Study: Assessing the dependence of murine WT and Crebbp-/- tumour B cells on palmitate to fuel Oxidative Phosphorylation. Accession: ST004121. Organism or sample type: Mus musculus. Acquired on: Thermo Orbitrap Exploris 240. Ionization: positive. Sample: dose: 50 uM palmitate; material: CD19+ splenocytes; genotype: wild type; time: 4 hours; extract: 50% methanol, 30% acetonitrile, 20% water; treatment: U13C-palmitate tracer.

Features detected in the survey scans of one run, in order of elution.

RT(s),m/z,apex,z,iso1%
349,126.141,1.5e5,-,-
349,615.262,1.3e5,-,-
349,212.053,1.3e5,-,-
349,616.177,1.0e5,-,-
349,156.077,1.0e5,-,-
349,529.336,6.5e4,-,-
349,196.097,6.0e4,-,-
349,516.414,5.7e4,-,-
349,154.086,5.0e4,-,-
349,235.077,4.5e4,-,-
350,215.094,3.2e5,-,-
350,213.092,3.2e5,-,-
350,126.140,3.0e5,-,-
350,627.116,1.7e5,1,20
350,210.112,1.3e5,-,-
350,401.195,1.0e5,-,-
350,519.176,6.5e4,-,-
350,110.060,5.6e4,-,-
350,521.216,5.1e4,-,-
350,173.117,5.0e4,-,-
350,226.155,4.9e4,-,-
350,245.113,4.6e4,-,-
351,212.090,7.3e5,-,-
351,445.667,1.5e5,-,-
351,196.080,1.2e5,-,-
351,176.128,1.1e5,-,-
351,405.190,7.4e4,-,-
351,143.082,5.3e4,-,-
351,182.081,5.2e4,-,-
352,98.071,4.1e5,-,-
352,101.071,2.2e5,-,-
352,109.076,1.1e5,-,-
352,211.133,6.9e4,-,-
352,328.624,6.7e4,-,-
352,329.280,5.8e4,-,-
352,149.023,5.4e4,-,-
352,272.222,5.2e4,-,-
352,180.087,5.2e4,-,-
352,336.613,4.8e4,-,-
352,271.227,4.7e4,-,-
353,385.197,1.3e5,-,-
353,212.138,1.1e5,-,-
353,427.154,6.4e4,-,-
354,240.109,1.9e5,-,-
354,434.167,6.3e4,-,-
354,317.171,6.1e4,-,-
354,229.143,4.6e4,-,-
354,283.165,4.5e4,-,-
355,242.158,4.9e4,-,-
355,492.237,4.8e4,-,-
356,446.169,2.5e5,-,-
356,658.249,5.9e4,-,-
356,392.288,4.7e4,-,-
357,186.124,8.5e5,-,-
357,256.059,6.1e4,-,-
357,146.980,5.3e4,-,-
357,487.285,4.5e4,-,-
358,190.107,4.0e5,-,-
358,339.170,6.3e4,-,-
358,212.143,5.3e4,-,-
358,172.110,5.2e4,-,-
358,258.206,4.5e4,-,-
359,123.040,7.6e4,-,-
359,97.991,5.4e4,-,-
360,188.128,5.6e4,-,-
360,275.091,5.6e4,-,-
360,223.169,4.8e4,-,-
361,118.086,6.5e5,-,-
361,215.094,2.1e5,-,-
361,170.092,5.2e4,-,-
362,119.081,7.9e5,-,-
362,354.202,6.8e4,-,-
362,116.054,6.2e4,-,-
362,371.123,5.5e4,-,-
362,212.071,5.1e4,-,-
362,641.685,4.7e4,-,-
362,116.068,3.8e5,-,-
362,498.281,2.2e5,1,30
362,116.067,1.7e5,-,-
362,551.210,9.8e4,2,70
362,116.075,9.6e4,-,-
362,116.064,6.9e4,-,-
362,191.111,4.7e4,-,-
362,211.108,4.5e4,-,-
363,226.993,4.8e5,-,-
363,117.068,1.9e5,-,-
363,331.172,8.0e4,-,-
363,212.107,7.9e4,-,-
363,195.123,7.2e4,-,-
363,283.123,4.8e4,-,-
364,120.084,6.7e5,-,-
364,236.073,1.9e5,-,-
364,194.048,9.2e4,-,-
364,166.975,5.5e4,-,-
365,119.081,8.6e5,-,-
365,231.134,2.9e5,-,-
365,121.087,2.8e5,-,-
365,160.097,2.3e5,-,-
365,309.148,1.3e5,-,-
365,314.269,5.6e4,-,-
366,113.090,1.8e5,-,-
366,204.123,1.2e5,-,-
366,330.169,1.2e5,-,-
366,92.071,5.9e4,-,-
366,184.097,5.2e4,-,-
366,317.171,4.8e4,-,-
366,867.340,4.4e4,-,-
367,282.120,3.3e5,-,-
367,199.169,6.6e4,-,-
368,213.123,3.7e5,-,-
368,430.597,6.2e4,-,-
368,343.186,5.2e4,-,-
368,130.159,4.8e4,-,-
369,116.074,2.7e5,-,-
369,116.076,1.0e5,-,-
369,475.142,6.2e4,-,-
369,167.107,5.9e4,-,-
369,125.071,5.0e4,-,-
371,291.640,7.7e4,-,-
371,213.185,5.6e4,-,-
371,658.249,4.8e4,-,-
372,634.271,8.7e4,-,-
372,212.115,7.0e4,-,-
372,339.170,6.4e4,-,-
372,240.123,6.1e4,-,-
372,328.156,4.8e4,-,-
372,527.157,4.8e4,-,-
372,536.642,4.8e4,-,-
372,580.687,4.7e4,-,-
372,223.116,4.6e4,-,-
373,505.120,8.6e4,-,-
373,215.158,6.4e4,-,-
373,80.948,5.1e4,-,-
374,503.124,1.9e5,-,-
374,146.081,1.5e5,-,-
374,579.688,6.7e4,-,-
374,283.165,4.5e4,-,-
375,118.086,7.2e5,-,-
375,323.175,2.8e5,-,-
375,212.105,2.6e5,-,-
375,98.071,1.3e5,-,-
375,351.991,4.5e4,-,-
375,474.144,8.6e4,-,-
375,256.166,5.2e4,-,-
375,338.342,4.7e4,-,-
375,328.624,4.5e4,-,-
376,215.094,3.1e5,-,-
376,292.036,3.0e5,1,10
376,337.125,7.6e4,-,-
376,349.994,7.3e4,-,-
376,380.337,6.1e4,-,-
376,149.023,5.3e4,-,-
376,873.149,5.2e4,-,-
376,368.600,4.8e4,-,-
377,229.122,1.3e5,-,-
377,335.128,1.1e5,-,-
377,340.123,9.5e4,-,-
377,722.016,9.0e4,-,-
377,871.151,5.3e4,-,-
377,869.155,4.7e4,-,-
378,345.003,4.9e4,-,-
379,720.020,1.4e5,-,-
380,118.086,8.6e5,-,-
380,147.092,5.0e5,-,-
380,212.108,9.4e4,-,-
380,330.264,6.0e4,-,-
381,229.155,7.8e4,-,-
382,212.113,6.6e4,-,-
383,333.169,4.6e5,1,12
383,162.107,5.2e4,-,-
385,79.230,1.6e5,-,-
385,165.055,1.2e5,-,-
386,136.076,6.4e4,-,-
387,177.043,6.6e5,-,-
387,875.072,1.4e5,-,-
388,162.109,1.8e5,-,-
388,786.165,6.9e4,-,-
388,212.078,6.1e4,-,-
388,449.049,5.7e4,-,-
389,160.133,6.7e5,-,-
389,79.008,2.2e5,-,-
389,339.048,1.6e5,-,-
389,604.065,1.0e5,-,-
389,526.432,6.0e4,-,-
389,468.390,5.1e4,-,-
389,200.128,4.8e4,-,-
390,557.053,6.8e4,-,-
390,392.052,5.8e4,-,-
391,79.452,2.6e5,-,-
391,606.062,1.6e5,-,-
391,472.555,6.7e4,-,-
392,417.555,1.3e5,-,-
392,395.048,1.1e5,-,-
392,416.556,6.1e4,-,-
392,711.569,4.8e4,-,-
393,181.038,4.0e5,-,-
393,79.230,3.7e5,-,-
393,103.039,2.8e5,-,-
393,551.062,2.3e5,-,-
393,556.054,1.3e5,-,-
